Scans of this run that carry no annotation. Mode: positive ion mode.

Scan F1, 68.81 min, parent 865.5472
847.917 , 100
804.853 , 82
860.443 , 58
665.457 , 51
793.624 , 51
365.209 , 50
741.844 , 46
721.786 , 45
627.542 , 44
829.968 , 43
613.787 , 40
395.414 , 38
795.834 , 38
563.645 , 33
383.350 , 32
567.560 , 31
584.709 , 28
836.608 , 26
597.494 , 22
751.784 , 21
405.223 , 20
638.800 , 19
776.814 , 18
768.718 , 16
261.027 , 13
782.889 , 11
406.252 , 11

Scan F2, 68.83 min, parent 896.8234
809.613 , 100
879.885 , 88
811.687 , 72
711.594 , 55
878.381 , 52
879.179 , 49
837.414 , 46
599.769 , 38
838.496 , 36
713.556 , 27
786.353 , 27
589.490 , 25
820.211 , 20
808.755 , 20
798.523 , 19
563.022 , 19
208.025 , 18
535.533 , 18
623.636 , 18
861.975 , 17
766.692 , 16
299.238 , 16
864.709 , 15
751.613 , 15
646.711 , 14
860.895 , 13
584.464 , 13
433.343 , 13

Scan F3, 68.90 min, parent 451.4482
397.413 , 100
451.453 , 38
377.418 , 16
379.468 , 7
398.438 , 3
395.439 , 3
233.285 , 2
149.155 , 2

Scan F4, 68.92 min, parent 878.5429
604.641 , 100
860.057 , 25
804.051 , 19
603.814 , 18
818.617 , 18
593.873 , 16
791.500 , 15
573.697 , 14
385.352 , 13
705.615 , 13
860.760 , 13
659.768 , 12
748.553 , 12
736.387 , 11
816.053 , 10
785.935 , 10
444.301 , 10
599.351 , 9
626.316 , 9
638.519 , 9
822.707 , 9
240.206 , 9
597.532 , 9
837.435 , 9
708.422 , 9
586.314 , 8
596.582 , 8
613.510 , 8

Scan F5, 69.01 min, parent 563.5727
509.506 , 100
563.576 , 28
489.501 , 24
471.531 , 5
473.547 , 3
510.113 , 3
491.524 , 3

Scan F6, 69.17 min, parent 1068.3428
1050.090 , 100
369.046 , 77
295.068 , 63
1051.110 , 50
221.022 , 35
1008.042 , 33
1033.333 , 24
1006.087 , 19
1012.814 , 17
281.064 , 14
980.137 , 13
367.431 , 11
957.697 , 10
443.421 , 9
950.089 , 8
413.699 , 8
837.967 , 8
1030.176 , 8
959.906 , 8
1024.805 , 8
887.213 , 8
632.174 , 7
1026.068 , 7
693.728 , 7
992.867 , 7
812.535 , 7
471.336 , 7
1034.048 , 7

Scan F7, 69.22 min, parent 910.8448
479.479 , 100
850.870 , 92
283.016 , 55
185.152 , 36
451.444 , 35
836.862 , 34
423.415 , 32
870.754 , 26
240.874 , 26
493.500 , 25
475.441 , 25
403.727 , 24
166.790 , 22
694.377 , 22
250.804 , 22
98.930 , 22
463.690 , 21
276.968 , 21

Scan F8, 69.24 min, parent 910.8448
910.847 , 100
893.014 , 16
893.913 , 10
650.603 , 9
891.977 , 6
850.979 , 5
763.700 , 5
851.834 , 4
469.445 , 4
653.391 , 4
479.469 , 4
836.845 , 3
852.703 , 3
577.960 , 3
441.363 , 3
847.821 , 3
764.932 , 3
721.905 , 3
283.061 , 3
626.571 , 3
799.914 , 2
833.873 , 2
831.721 , 2
593.338 , 2
863.499 , 2
713.629 , 2
330.344 , 2
865.635 , 2

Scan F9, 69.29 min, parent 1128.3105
355.098 , 100
1070.843 , 88
1112.145 , 87
341.002 , 82
1069.817 , 81
429.357 , 72
1111.234 , 51
518.432 , 51
430.146 , 42
1086.103 , 42
282.001 , 40
1068.966 , 38
1066.130 , 38
1026.472 , 37
877.803 , 33
912.235 , 32
889.233 , 32
1090.638 , 30
911.534 , 28
1094.020 , 27
1085.110 , 27
1084.456 , 25
967.718 , 25
918.778 , 24
748.374 , 23
356.085 , 23
954.817 , 21
914.818 , 20

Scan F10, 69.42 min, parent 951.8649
622.511 , 100
623.503 , 68
646.496 , 58
647.540 , 54
695.515 , 52
694.586 , 51
621.564 , 41
933.941 , 19
645.592 , 14
693.573 , 11
643.694 , 8
933.077 , 6
624.433 , 5
935.024 , 5
600.676 , 5
648.508 , 4
888.830 , 4
891.568 , 4
917.040 , 3
351.248 , 3
696.556 , 3

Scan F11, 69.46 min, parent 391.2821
149.008 , 100
279.092 , 97
113.137 , 32
261.146 , 30
167.075 , 20
373.341 , 13
251.208 , 3
356.238 , 3
331.334 , 3
239.255 , 3
293.209 , 2
294.304 , 2
349.355 , 2
332.029 , 2

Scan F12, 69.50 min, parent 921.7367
576.608 , 100
575.486 , 69
904.808 , 38
903.023 , 14
650.526 , 13
624.782 , 10
451.545 , 10
623.825 , 9
622.546 , 8
836.995 , 8
683.778 , 7
621.585 , 7
700.662 , 7
885.878 , 6
834.047 , 6
479.459 , 6
725.809 , 5
912.400 , 5
861.897 , 5
905.689 , 4
293.349 , 4
748.826 , 4
316.800 , 4
625.720 , 4
674.586 , 4
637.343 , 4
390.282 , 4
493.565 , 4

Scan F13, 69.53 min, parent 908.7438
890.118 , 100
890.976 , 72
656.609 , 64
887.065 , 42
808.210 , 35
772.569 , 34
311.324 , 33
651.771 , 33
836.831 , 29
655.435 , 26
648.727 , 25
403.961 , 24
880.076 , 23
891.979 , 22
702.783 , 21
875.045 , 21
821.449 , 21
881.898 , 19
277.190 , 18
431.014 , 18
446.937 , 18
312.988 , 16
429.521 , 16
800.808 , 16
863.593 , 15
880.972 , 14
788.775 , 14
802.320 , 13

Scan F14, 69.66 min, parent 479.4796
425.426 , 100
479.482 , 25
405.391 , 17
426.434 , 8
407.492 , 5
461.433 , 4
387.394 , 4

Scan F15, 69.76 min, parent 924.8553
621.540 , 100
669.560 , 59
906.889 , 22
645.576 , 20
597.594 , 19
864.507 , 9
599.595 , 7
643.377 , 7
642.340 , 6
905.873 , 5
617.725 , 4
838.338 , 4
479.579 , 4
451.541 , 4
313.341 , 3
865.613 , 3
805.721 , 3
839.744 , 3
881.447 , 3
575.604 , 3
507.700 , 3
351.408 , 3
483.413 , 3
644.308 , 3
837.026 , 2
447.330 , 2
735.691 , 2
882.902 , 2

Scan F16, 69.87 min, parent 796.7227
616.560 , 100
634.693 , 51
778.810 , 21
552.126 , 12
753.716 , 11
737.632 , 9
714.233 , 9
650.633 , 8
614.657 , 8
655.974 , 8
412.283 , 6
782.669 , 6
603.541 , 6
514.297 , 6
732.617 , 6
578.603 , 5
736.375 , 5
507.148 , 5
265.281 , 5
522.623 , 5
791.157 , 4
604.700 , 4
197.212 , 4
685.215 , 4
497.669 , 4
501.113 , 3
442.293 , 3
525.455 , 3

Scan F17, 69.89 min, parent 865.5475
491.506 , 100
473.482 , 59
848.537 , 13
339.987 , 11
847.776 , 3
490.476 , 2
347.403 , 2

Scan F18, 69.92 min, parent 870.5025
549.498 , 100
853.851 , 60
551.521 , 25
599.557 , 21
597.593 , 21
852.849 , 9
851.816 , 7
287.125 , 7
810.545 , 5
313.350 , 4
835.826 , 4
784.989 , 4
812.655 , 3
285.277 , 3
785.690 , 3
603.847 , 3
821.553 , 3
811.632 , 2
814.593 , 2
837.381 , 2
547.520 , 2

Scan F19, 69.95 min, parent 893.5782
875.956 , 100
597.723 , 33
680.595 , 26
553.488 , 21
856.918 , 21
849.050 , 20
809.046 , 17
847.885 , 17
668.606 , 16
875.037 , 13
437.520 , 12
867.819 , 12
534.364 , 10
599.457 , 10
367.237 , 10
511.515 , 9
697.667 , 9
789.680 , 8
635.268 , 8
835.658 , 8
874.288 , 8
883.631 , 8
234.165 , 8
755.106 , 7
613.519 , 7
769.067 , 7
854.782 , 6
544.686 , 6

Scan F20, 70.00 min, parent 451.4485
397.376 , 100
377.319 , 17
433.448 , 5
379.426 , 4
398.332 , 4
359.372 , 3
361.328 , 2
434.420 , 2

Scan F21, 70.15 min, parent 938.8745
507.604 , 100
921.036 , 92
922.022 , 81
631.576 , 61
497.414 , 43
655.554 , 38
684.414 , 29
553.484 , 27
525.424 , 26
469.332 , 26
922.831 , 25
423.422 , 24
903.171 , 24
777.660 , 23
881.161 , 22
819.901 , 21
904.046 , 21
749.779 , 19
805.957 , 18
833.789 , 18
879.890 , 17
241.257 , 16
878.839 , 16
455.486 , 16
291.154 , 15
920.074 , 15
791.710 , 15
563.730 , 15

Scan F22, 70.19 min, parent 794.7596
794.765 , 100
614.717 , 21
632.698 , 12
765.158 , 6
264.310 , 5
265.173 , 5
433.380 , 4
616.675 , 4
766.721 , 4
266.307 , 3
762.746 , 3
670.693 , 3
387.230 , 3
734.855 , 2
697.478 , 2
633.448 , 2
750.194 , 2
250.813 , 2
758.756 , 2
777.753 , 1
764.456 , 1
714.712 , 1
776.828 , 1
287.801 , 1
306.834 , 1
780.392 , 1
507.594 , 1
673.815 , 1

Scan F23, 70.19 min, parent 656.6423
439.378 , 100
573.499 , 80
639.543 , 72
206.073 , 46
411.349 , 31
383.318 , 27
330.220 , 23
216.745 , 21
571.251 , 21
91.111 , 21
572.467 , 21
495.513 , 20
396.181 , 19
274.241 , 19
598.603 , 17
421.929 , 17
163.076 , 17

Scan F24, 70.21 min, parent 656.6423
640.653 , 100
574.625 , 43
639.423 , 43
573.662 , 17
648.645 , 7
615.379 , 7
628.583 , 6
625.706 , 6
208.114 , 6
636.068 , 5
417.365 , 5
654.462 , 5
485.186 , 5
481.535 , 4
527.615 , 4
620.650 , 4
393.456 , 4
395.320 , 3
515.718 , 3
452.699 , 3
441.219 , 3
371.131 , 3
342.306 , 3
439.390 , 3
599.388 , 3
610.900 , 3
209.038 , 3
475.254 , 3

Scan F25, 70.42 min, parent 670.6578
653.425 , 100
453.497 , 51
573.639 , 50
654.308 , 27
551.624 , 25
465.417 , 25
597.365 , 23
635.362 , 23
644.690 , 22
599.480 , 21
611.508 , 21
483.483 , 19
612.752 , 19
641.348 , 16
312.333 , 16
283.208 , 15
385.324 , 14
515.463 , 13
614.469 , 13
467.561 , 12
341.081 , 11
424.437 , 11
430.367 , 10
307.097 , 10
527.292 , 9
197.026 , 9
629.708 , 9
167.177 , 9

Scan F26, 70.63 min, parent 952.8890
649.528 , 100
669.513 , 54
934.989 , 19
935.880 , 18
507.592 , 12
875.553 , 11
625.507 , 10
845.580 , 8
905.718 , 7
934.037 , 7
763.815 , 7
603.762 , 6
630.563 , 5
671.673 , 5
627.569 , 5
721.775 , 5
621.433 , 4
697.721 , 4
645.558 , 4
483.554 , 4
749.818 , 4
602.682 , 4
655.725 , 4
777.782 , 3
892.876 , 3
629.584 , 3
924.108 , 3
535.615 , 3

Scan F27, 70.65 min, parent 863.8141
845.816 , 100
846.578 , 45
719.983 , 42
466.038 , 37
565.188 , 36
803.950 , 35
833.682 , 32
577.539 , 28
622.708 , 27
733.654 , 25
354.276 , 25
656.641 , 24
722.781 , 24
489.532 , 22
776.564 , 21
824.743 , 20
791.431 , 19
612.217 , 19
826.009 , 19
405.400 , 19
551.376 , 18
197.092 , 15
847.964 , 15
628.362 , 14
599.694 , 13
413.447 , 12
797.631 , 10
608.035 , 10

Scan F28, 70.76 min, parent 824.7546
551.624 , 100
524.637 , 83
807.896 , 66
553.520 , 63
550.649 , 62
525.468 , 40
552.651 , 31
523.578 , 19
578.700 , 18
789.976 , 17
579.699 , 17
549.729 , 16
571.492 , 14
537.615 , 13
806.837 , 12
521.467 , 11
788.712 , 11
667.168 , 10
765.967 , 9
635.889 , 9
543.833 , 9
539.542 , 9
467.537 , 8
767.006 , 7
522.295 , 7
607.671 , 7
306.778 , 7
314.331 , 6

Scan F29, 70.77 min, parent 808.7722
184.073 , 100
790.799 , 10
264.268 , 8
185.077 , 6
146.982 , 3
282.277 , 3
384.375 , 2
370.060 , 2
784.701 , 2
229.858 , 2
521.719 , 2
465.476 , 2

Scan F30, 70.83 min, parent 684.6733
430.068 , 100
429.128 , 49
453.510 , 31
667.637 , 31
668.726 , 25
298.180 , 25
355.117 , 19
666.725 , 18
341.065 , 17
452.490 , 15
438.460 , 13
269.278 , 13
297.296 , 12
270.166 , 12
439.441 , 12
423.491 , 9
341.973 , 9
467.549 , 8
299.217 , 7
625.562 , 7
356.077 , 7
602.584 , 7
582.633 , 7
600.610 , 6
312.359 , 6
597.526 , 5
271.238 , 5
327.265 , 5

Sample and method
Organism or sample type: Mus musculus
Mass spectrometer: LTQ Orbitrap Velos
Preparation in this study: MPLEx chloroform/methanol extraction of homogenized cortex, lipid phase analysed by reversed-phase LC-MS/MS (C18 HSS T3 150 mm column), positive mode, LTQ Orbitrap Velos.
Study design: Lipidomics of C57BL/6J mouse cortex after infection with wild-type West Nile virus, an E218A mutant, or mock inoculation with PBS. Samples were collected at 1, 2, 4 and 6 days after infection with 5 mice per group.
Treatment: West Nile virus E218A mutant
Method: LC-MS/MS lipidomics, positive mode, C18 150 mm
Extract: MPLEx chloroform/methanol, lipid phase
Time: 1 days
Material: brain cortex
Strain: C57BL/6J
Study: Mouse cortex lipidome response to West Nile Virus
